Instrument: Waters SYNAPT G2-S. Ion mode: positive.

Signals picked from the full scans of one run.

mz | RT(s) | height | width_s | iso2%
657.534 | 1360 | 7.2e2 | 25 | -
295.718 | 1360 | 6.1e2 | 41 | -
599.348 | 1360 | 6.0e2 | 17 | -
461.233 | 1360 | 5.8e2 | 15 | -
353.244 | 1360 | 5.7e2 | 46 | -
347.203 | 1360 | 5.6e2 | 10 | -
189.058 | 1362 | 8.7e2 | 13 | -
324.327 | 1362 | 7.4e2 | 28 | -
336.290 | 1362 | 6.0e2 | 29 | -
207.033 | 1363 | 9.5e2 | 43 | -
348.324 | 1365 | 6.6e2 | 9 | -
309.202 | 1366 | 8.1e2 | 10 | -
200.129 | 1367 | 6.6e2 | 20 | -
324.708 | 1367 | 5.9e2 | 10 | -
517.281 | 1369 | 6.9e2 | 18 | -
981.597 | 1369 | 5.7e2 | 40 | -
512.283 | 1370 | 6.3e2 | 9 | -
206.166 | 1370 | 6.0e2 | 64 | -
424.327 | 1371 | 1.3e3 | 52 | -
427.409 | 1371 | 1.1e3 | 60 | -
338.342 | 1371 | 1.0e3 | 31 | -
895.366 | 1371 | 9.9e2 | 31 | -
584.477 | 1371 | 8.2e2 | 8 | -
365.237 | 1371 | 8.1e2 | 4 | -
338.305 | 1371 | 7.9e2 | 27 | -
337.322 | 1371 | 7.5e2 | 48 | -
307.716 | 1371 | 7.3e2 | 6 | -
304.723 | 1371 | 6.9e2 | 21 | -
329.237 | 1372 | 1.1e3 | 28 | -
345.245 | 1372 | 6.5e2 | 13 | -
802.623 | 1373 | 7.0e2 | 30 | -
275.259 | 1375 | 1.3e3 | 20 | -
228.185 | 1375 | 1.1e3 | 8 | -
311.116 | 1375 | 9.9e2 | 19 | -
336.311 | 1375 | 9.5e2 | 56 | -
327.231 | 1375 | 6.9e2 | 10 | -
440.267 | 1377 | 9.6e2 | 20 | -
433.237 | 1378 | 1.1e3 | 31 | -
198.991 | 1378 | 9.4e2 | 15 | -
107.071 | 1378 | 7.0e2 | 24 | -
427.236 | 1378 | 6.9e2 | 17 | -
151.097 | 1378 | 6.7e2 | 19 | -
758.591 | 1378 | 6.6e2 | 10 | -
336.315 | 1378 | 6.4e2 | 11 | -
240.269 | 1378 | 5.8e2 | 56 | -
398.373 | 1380 | 1.0e3 | 7 | -
758.600 | 1380 | 8.9e2 | 15 | -
338.361 | 1382 | 1.1e3 | 17 | -
546.319 | 1382 | 5.7e2 | 71 | -
283.282 | 1382 | 6.7e2 | 31 | -
291.173 | 1384 | 9.6e2 | 9 | -
718.339 | 1384 | 1.3e3 | 63 | -
254.248 | 1384 | 1.1e3 | 77 | -
614.241 | 1384 | 1.0e3 | 33 | -
321.326 | 1384 | 6.7e2 | 33 | -
878.503 | 1384 | 6.3e2 | 11 | -
896.374 | 1384 | 5.9e2 | 14 | -
761.519 | 1384 | 5.7e2 | 11 | -
149.024 | 1385 | 1.2e3 | 23 | -
467.747 | 1385 | 1.0e3 | 17 | -
504.427 | 1385 | 1.0e3 | 21 | -
232.660 | 1385 | 9.3e2 | 18 | -
308.218 | 1385 | 7.8e2 | 10 | -
345.718 | 1385 | 7.4e2 | 16 | -
214.253 | 1385 | 7.2e2 | 21 | -
879.509 | 1385 | 7.0e2 | 7 | -
403.233 | 1385 | 7.0e2 | 22 | -
338.244 | 1385 | 6.6e2 | 46 | -
495.062 | 1385 | 6.4e2 | 41 | -
411.355 | 1386 | 1.0e3 | 13 | -
714.571 | 1389 | 9.8e2 | 36 | -
391.285 | 1389 | 6.6e2 | 28 | -
333.148 | 1389 | 6.5e2 | 73 | -
447.278 | 1391 | 1.2e3 | 11 | -
356.371 | 1391 | 7.5e2 | 81 | -
324.204 | 1391 | 6.6e2 | 11 | -
227.176 | 1391 | 6.2e2 | 42 | -
497.182 | 1392 | 9.6e2 | 32 | -
337.322 | 1392 | 8.3e2 | 39 | -
399.393 | 1392 | 7.6e2 | 13 | -
723.341 | 1392 | 7.3e2 | 77 | -
490.259 | 1392 | 6.9e2 | 23 | -
368.425 | 1392 | 5.8e2 | 40 | -
517.287 | 1393 | 6.2e2 | 23 | -
324.707 | 1393 | 5.8e2 | 14 | -
276.269 | 1393 | 5.8e2 | 32 | -
307.718 | 1394 | 1.3e3 | 25 | -
629.503 | 1394 | 8.0e2 | 28 | -
262.698 | 1394 | 7.7e2 | 20 | -
328.341 | 1394 | 7.7e2 | 40 | -
499.294 | 1394 | 6.5e2 | 47 | -
365.255 | 1394 | 6.4e2 | 51 | -
347.164 | 1394 | 6.3e2 | 24 | -
393.347 | 1395 | 9.8e2 | 75 | -
760.579 | 1395 | 8.9e2 | 11 | -
311.342 | 1395 | 8.7e2 | 24 | -
347.318 | 1395 | 8.3e2 | 8 | -
302.215 | 1395 | 7.4e2 | 15 | -
367.332 | 1395 | 6.2e2 | 44 | -
398.256 | 1395 | 6.0e2 | 21 | -
342.230 | 1395 | 5.8e2 | 12 | -
364.341 | 1395 | 1.1e3 | 30 | -
398.376 | 1395 | 9.9e2 | 5 | -
713.066 | 1395 | 8.6e2 | 28 | -
445.236 | 1395 | 8.5e2 | 12 | -
449.263 | 1395 | 8.0e2 | 24 | -
337.215 | 1395 | 7.7e2 | 10 | -
327.230 | 1395 | 7.7e2 | 10 | -
450.404 | 1395 | 7.3e2 | 7 | -
396.365 | 1395 | 7.2e2 | 37 | -
670.547 | 1395 | 6.8e2 | 25 | -
727.318 | 1395 | 6.6e2 | 28 | -
309.712 | 1395 | 6.5e2 | 20 | -
599.347 | 1395 | 6.1e2 | 6 | -
575.464 | 1395 | 5.8e2 | 16 | -
360.195 | 1396 | 7.1e2 | 112 | -
341.317 | 1396 | 6.6e2 | 21 | -
240.686 | 1396 | 6.2e2 | 29 | -
199.163 | 1396 | 5.6e2 | 11 | -
221.030 | 1398 | 1.0e3 | 101 | -
330.232 | 1398 | 9.7e2 | 27 | -
445.121 | 1398 | 8.2e2 | 40 | -
338.306 | 1398 | 6.8e2 | 28 | -
299.343 | 1398 | 5.8e2 | 26 | -
223.064 | 1398 | 1.1e3 | 58 | -
411.359 | 1398 | 1.1e3 | 71 | -
338.346 | 1398 | 9.6e2 | 9 | -
468.248 | 1398 | 9.3e2 | 9 | -
413.371 | 1398 | 8.9e2 | 9 | -
368.725 | 1398 | 6.7e2 | 30 | -
316.732 | 1398 | 6.6e2 | 20 | -
297.715 | 1398 | 6.5e2 | 21 | -
407.302 | 1398 | 6.4e2 | 13 | -
409.377 | 1398 | 5.9e2 | 21 | -
561.332 | 1398 | 5.8e2 | 21 | -
546.322 | 1398 | 5.6e2 | 28 | -
503.277 | 1399 | 1.2e3 | 7 | -
283.264 | 1399 | 1.1e3 | 43 | -
210.647 | 1399 | 6.7e2 | 17 | -
406.317 | 1399 | 6.6e2 | 62 | -
537.328 | 1399 | 5.8e2 | 25 | -
521.270 | 1399 | 5.8e2 | 22 | -
60.082 | 1402 | 6.4e2 | 60 | -
269.303 | 1402 | 6.2e2 | 43 | -
398.380 | 1405 | 1.1e3 | 8 | -
268.201 | 1405 | 6.0e2 | 32 | -
295.228 | 1405 | 5.7e2 | 3 | -
345.718 | 1405 | 8.0e2 | 10 | -
365.728 | 1405 | 6.8e2 | 36 | -
329.742 | 1406 | 8.9e2 | 6 | -
425.331 | 1406 | 8.0e2 | 1 | -
453.397 | 1406 | 9.0e2 | 10 | -
375.339 | 1406 | 6.3e2 | 26 | -
405.233 | 1406 | 6.1e2 | 11 | -
410.261 | 1406 | 7.6e2 | 23 | -
365.224 | 1406 | 7.2e2 | 11 | -
316.732 | 1406 | 1.0e3 | 6 | -
301.718 | 1406 | 7.5e2 | 6 | -
475.299 | 1406 | 6.3e2 | 13 | -
515.289 | 1406 | 6.3e2 | 10 | -
308.298 | 1408 | 7.3e2 | 6 | -
711.069 | 1408 | 7.2e2 | 38 | -
398.374 | 1408 | 6.8e2 | 13 | -
254.248 | 1408 | 5.7e2 | 14 | -
295.720 | 1410 | 8.7e2 | 14 | -
133.100 | 1410 | 7.0e2 | 24 | -
332.332 | 1412 | 1.3e3 | 23 | -
256.101 | 1412 | 7.5e2 | 10 | -
504.278 | 1412 | 6.0e2 | 45 | -
292.142 | 1412 | 5.8e2 | 6 | -
479.395 | 1412 | 1.0e3 | 10 | -
673.534 | 1412 | 7.0e2 | 6 | -
420.304 | 1412 | 5.8e2 | 7 | -
331.242 | 1413 | 5.8e2 | 9 | -
343.235 | 1413 | 5.8e2 | 14 | -
211.159 | 1417 | 6.9e2 | 13 | -
607.061 | 1417 | 6.0e2 | 16 | -
391.346 | 1419 | 9.4e2 | 10 | -
408.368 | 1419 | 8.5e2 | 72 | -
453.427 | 1419 | 7.8e2 | 21 | -
337.214 | 1419 | 7.4e2 | 39 | -
804.601 | 1419 | 7.1e2 | 10 | -
341.153 | 1419 | 6.3e2 | 38 | -
347.164 | 1419 | 5.9e2 | 18 | -
260.716 | 1420 | 7.9e2 | 31 | -
346.311 | 1422 | 8.2e2 | 24 | -
322.231 | 1423 | 6.2e2 | 68 | -
338.305 | 1424 | 6.4e2 | 10 | -
339.339 | 1425 | 9.6e2 | 44 | -
308.236 | 1425 | 8.3e2 | 5 | -
328.341 | 1425 | 8.1e2 | 55 | -
308.225 | 1425 | 8.1e2 | 15 | -
896.368 | 1425 | 7.2e2 | 29 | -
406.318 | 1425 | 7.1e2 | 10 | -
371.233 | 1425 | 6.3e2 | 9 | -
465.175 | 1425 | 5.8e2 | 10 | -
360.226 | 1425 | 5.7e2 | 24 | -
503.280 | 1425 | 1.4e3 | 4 | -
581.336 | 1425 | 1.2e3 | 22 | -
408.368 | 1425 | 9.7e2 | 15 | -
367.368 | 1425 | 9.5e2 | 53 | -
304.723 | 1425 | 7.9e2 | 23 | -
274.708 | 1425 | 7.6e2 | 6 | -
323.731 | 1425 | 7.5e2 | 12 | -
253.265 | 1425 | 7.2e2 | 18 | -
268.202 | 1425 | 7.0e2 | 22 | -
325.323 | 1425 | 6.7e2 | 87 | -
409.376 | 1425 | 6.5e2 | 16 | -
660.064 | 1425 | 5.7e2 | 21 | -
725.314 | 1426 | 1.3e3 | 22 | -
309.208 | 1426 | 8.8e2 | 5 | -
504.427 | 1426 | 8.5e2 | 35 | -
455.438 | 1426 | 7.4e2 | 10 | -
469.400 | 1426 | 6.0e2 | 12 | -
343.726 | 1426 | 6.0e2 | 21 | -
493.282 | 1426 | 1.3e3 | 17 | -
295.311 | 1426 | 9.2e2 | 58 | -
569.203 | 1426 | 9.0e2 | 26 | -
424.390 | 1426 | 8.2e2 | 22 | -
277.198 | 1426 | 6.5e2 | 30 | -
892.543 | 1426 | 5.8e2 | 62 | -
372.346 | 1426 | 5.6e2 | 41 | -
581.341 | 1427 | 9.5e2 | 31 | -
365.729 | 1427 | 9.1e2 | 32 | -
441.440 | 1427 | 8.4e2 | 20 | -
439.426 | 1427 | 7.1e2 | 20 | -
580.353 | 1427 | 7.0e2 | 53 | -
519.320 | 1427 | 6.9e2 | 5 | -
369.384 | 1427 | 6.9e2 | 87 | -
398.757 | 1427 | 5.7e2 | 11 | -
515.298 | 1430 | 1.3e3 | 53 | -
323.216 | 1430 | 7.9e2 | 20 | -
200.129 | 1430 | 6.0e2 | 65 | -
365.353 | 1432 | 1.2e3 | 43 | -
577.443 | 1432 | 1.2e3 | 45 | -
571.319 | 1432 | 1.1e3 | 13 | -
503.288 | 1433 | 1.3e3 | 15 | -
364.342 | 1433 | 1.2e3 | 46 | -
894.370 | 1433 | 9.8e2 | 40 | -
379.368 | 1433 | 7.8e2 | 32 | -
724.336 | 1433 | 7.6e2 | 61 | -
344.227 | 1433 | 6.5e2 | 30 | -
210.646 | 1433 | 5.7e2 | 30 | -
359.164 | 1434 | 1.3e3 | 95 | -
560.333 | 1436 | 1.3e3 | 32 | -
302.216 | 1436 | 8.9e2 | 31 | -
376.248 | 1436 | 8.5e2 | 10 | -
176.629 | 1436 | 6.6e2 | 67 | -
303.290 | 1436 | 6.5e2 | 53 | -
273.199 | 1436 | 5.7e2 | 12 | -
242.285 | 1437 | 1.3e3 | 54 | -
448.051 | 1437 | 1.1e3 | 33 | -
449.249 | 1437 | 1.0e3 | 6 | -
258.116 | 1437 | 9.8e2 | 15 | -
453.425 | 1437 | 9.8e2 | 51 | -
330.233 | 1437 | 9.5e2 | 16 | -
605.062 | 1437 | 7.0e2 | 20 | -
1117.334 | 1437 | 6.3e2 | 9 | -
497.425 | 1437 | 6.2e2 | 38 | -
211.158 | 1437 | 6.0e2 | 28 | -
369.348 | 1437 | 1.1e3 | 44 | -
295.717 | 1437 | 1.1e3 | 5 | -
339.338 | 1437 | 1.0e3 | 52 | -
413.374 | 1437 | 8.5e2 | 60 | -
362.244 | 1437 | 7.8e2 | 38 | -
277.689 | 1437 | 7.1e2 | 21 | -
668.384 | 1437 | 7.0e2 | 35 | -
325.358 | 1437 | 6.5e2 | 68 | -
169.111 | 1437 | 6.1e2 | 15 | -
333.328 | 1438 | 1.1e3 | 10 | -
245.067 | 1438 | 9.0e2 | 35 | -
715.064 | 1438 | 7.8e2 | 134 | -
323.342 | 1438 | 7.5e2 | 47 | -
464.311 | 1440 | 1.1e3 | 37 | -
504.325 | 1440 | 7.8e2 | 50 | -
478.263 | 1440 | 7.1e2 | 31 | -
354.356 | 1440 | 6.7e2 | 39 | -
293.185 | 1440 | 6.5e2 | 6 | -
154.054 | 1441 | 1.0e3 | 81 | -
406.317 | 1441 | 8.1e2 | 10 | -
269.303 | 1441 | 7.7e2 | 27 | -
342.356 | 1441 | 7.7e2 | 36 | -
324.227 | 1441 | 6.7e2 | 8 | -
299.343 | 1441 | 6.3e2 | 44 | -
239.146 | 1441 | 6.2e2 | 9 | -
318.316 | 1441 | 5.7e2 | 27 | -
344.234 | 1441 | 5.6e2 | 11 | -
493.286 | 1443 | 8.3e2 | 10 | -
216.069 | 1444 | 7.5e2 | 101 | -
529.306 | 1444 | 5.8e2 | 16 | -
302.215 | 1445 | 1.2e3 | 11 | -
529.188 | 1445 | 6.3e2 | 28 | -
321.326 | 1445 | 6.0e2 | 16 | -
389.288 | 1447 | 8.7e2 | 4 | -
486.325 | 1447 | 6.6e2 | 29 | -
713.067 | 1447 | 6.1e2 | 19 | -
396.367 | 1447 | 5.7e2 | 27 | -
939.383 | 1447 | 5.7e2 | 7 | -
521.271 | 1448 | 8.3e2 | 23 | -
461.275 | 1448 | 7.4e2 | 86 | -
607.059 | 1448 | 5.8e2 | 23 | -
308.235 | 1448 | 5.7e2 | 9 | -
271.319 | 1448 | 1.0e3 | 26 | -
289.203 | 1448 | 8.6e2 | 24 | -
453.402 | 1448 | 7.7e2 | 48 | -
398.383 | 1448 | 6.9e2 | 20 | -
296.295 | 1449 | 1.2e3 | 71 | -
367.333 | 1449 | 5.8e2 | 45 | -
268.264 | 1451 | 1.2e3 | 43 | -
311.343 | 1451 | 8.2e2 | 24 | -
489.259 | 1451 | 6.8e2 | 6 | -
248.181 | 1451 | 5.8e2 | 14 | -
318.280 | 1452 | 1.3e3 | 49 | -
351.337 | 1452 | 1.2e3 | 99 | -
330.224 | 1452 | 6.3e2 | 17 | -
895.366 | 1453 | 1.1e3 | 11 | -
389.290 | 1453 | 7.9e2 | 17 | -
279.280 | 1453 | 6.2e2 | 37 | -
295.720 | 1453 | 6.0e2 | 8 | -
391.369 | 1453 | 1.0e3 | 40 | -
441.442 | 1453 | 6.7e2 | 44 | -
253.264 | 1453 | 6.5e2 | 33 | -
504.424 | 1454 | 7.5e2 | 16 | -
375.339 | 1454 | 7.3e2 | 41 | -
369.383 | 1454 | 6.9e2 | 19 | -
531.320 | 1454 | 6.4e2 | 40 | -
341.152 | 1454 | 5.8e2 | 11 | -
569.201 | 1456 | 9.2e2 | 32 | -
342.229 | 1456 | 6.9e2 | 11 | -
297.715 | 1456 | 6.8e2 | 53 | -
439.427 | 1456 | 5.7e2 | 19 | -
546.320 | 1456 | 5.6e2 | 38 | -
571.314 | 1458 | 1.3e3 | 31 | -
519.317 | 1458 | 1.1e3 | 20 | -
326.218 | 1458 | 1.1e3 | 72 | -
723.337 | 1458 | 7.2e2 | 18 | -
413.372 | 1458 | 7.0e2 | 13 | -
332.295 | 1458 | 6.8e2 | 18 | -
455.327 | 1459 | 7.7e2 | 11 | -
724.340 | 1459 | 6.4e2 | 9 | -
383.364 | 1461 | 9.3e2 | 54 | -
559.304 | 1461 | 8.0e2 | 19 | -
347.205 | 1461 | 7.8e2 | 19 | -
392.372 | 1461 | 6.7e2 | 46 | -
346.218 | 1461 | 6.5e2 | 33 | -
307.737 | 1461 | 6.2e2 | 9 | -
427.406 | 1463 | 6.4e2 | 20 | -
362.244 | 1464 | 9.3e2 | 22 | -
599.347 | 1464 | 7.2e2 | 19 | -
524.764 | 1464 | 6.1e2 | 36 | -
308.220 | 1466 | 1.2e3 | 15 | -
306.217 | 1466 | 1.2e3 | 15 | -
493.283 | 1466 | 1.1e3 | 25 | -
576.331 | 1466 | 1.0e3 | 65 | -
260.714 | 1466 | 8.9e2 | 37 | -
301.718 | 1466 | 8.5e2 | 38 | -
559.320 | 1466 | 8.3e2 | 21 | -
455.324 | 1466 | 7.6e2 | 71 | -
445.255 | 1466 | 5.9e2 | 30 | -
571.319 | 1467 | 1.3e3 | 33 | -
433.238 | 1467 | 1.0e3 | 32 | -
323.215 | 1470 | 1.3e3 | 14 | -
349.752 | 1470 | 1.2e3 | 62 | -
329.728 | 1470 | 1.2e3 | 15 | -
169.626 | 1470 | 1.2e3 | 19 | -
405.233 | 1470 | 1.2e3 | 14 | -
315.738 | 1470 | 1.1e3 | 22 | -
407.753 | 1470 | 1.1e3 | 12 | -
113.951 | 1470 | 1.1e3 | 10 | -
112.076 | 1470 | 1.0e3 | 14 | -
288.710 | 1470 | 1.0e3 | 21 | -
199.163 | 1470 | 1.0e3 | 18 | -
295.717 | 1470 | 1.0e3 | 26 | -
143.118 | 1470 | 9.3e2 | 18 | -
290.708 | 1470 | 9.2e2 | 30 | -
363.251 | 1470 | 9.1e2 | 31 | -
409.765 | 1470 | 9.0e2 | 15 | -
277.198 | 1470 | 8.5e2 | 19 | -
295.202 | 1470 | 8.3e2 | 17 | -
596.230 | 1470 | 8.2e2 | 12 | -
525.266 | 1470 | 8.1e2 | 20 | -
395.302 | 1470 | 8.0e2 | 23 | -
249.189 | 1470 | 7.9e2 | 17 | -
141.984 | 1470 | 7.3e2 | 25 | -
436.748 | 1470 | 7.2e2 | 11 | -
311.190 | 1470 | 7.2e2 | 29 | -
210.646 | 1470 | 6.7e2 | 25 | -
652.387 | 1470 | 6.2e2 | 17 | -
300.219 | 1470 | 6.0e2 | 27 | -
382.728 | 1470 | 5.8e2 | 14 | -
345.718 | 1472 | 1.3e3 | 22 | -
358.220 | 1472 | 1.3e3 | 10 | -
275.182 | 1472 | 1.3e3 | 20 | -
234.113 | 1472 | 1.3e3 | 27 | -
405.241 | 1472 | 1.3e3 | 11 | -
240.684 | 1472 | 1.3e3 | 24 | -
310.723 | 1472 | 1.3e3 | 9 | -
146.591 | 1472 | 1.2e3 | 14 | -
371.235 | 1472 | 1.2e3 | 12 | -
393.738 | 1472 | 1.2e3 | 18 | -
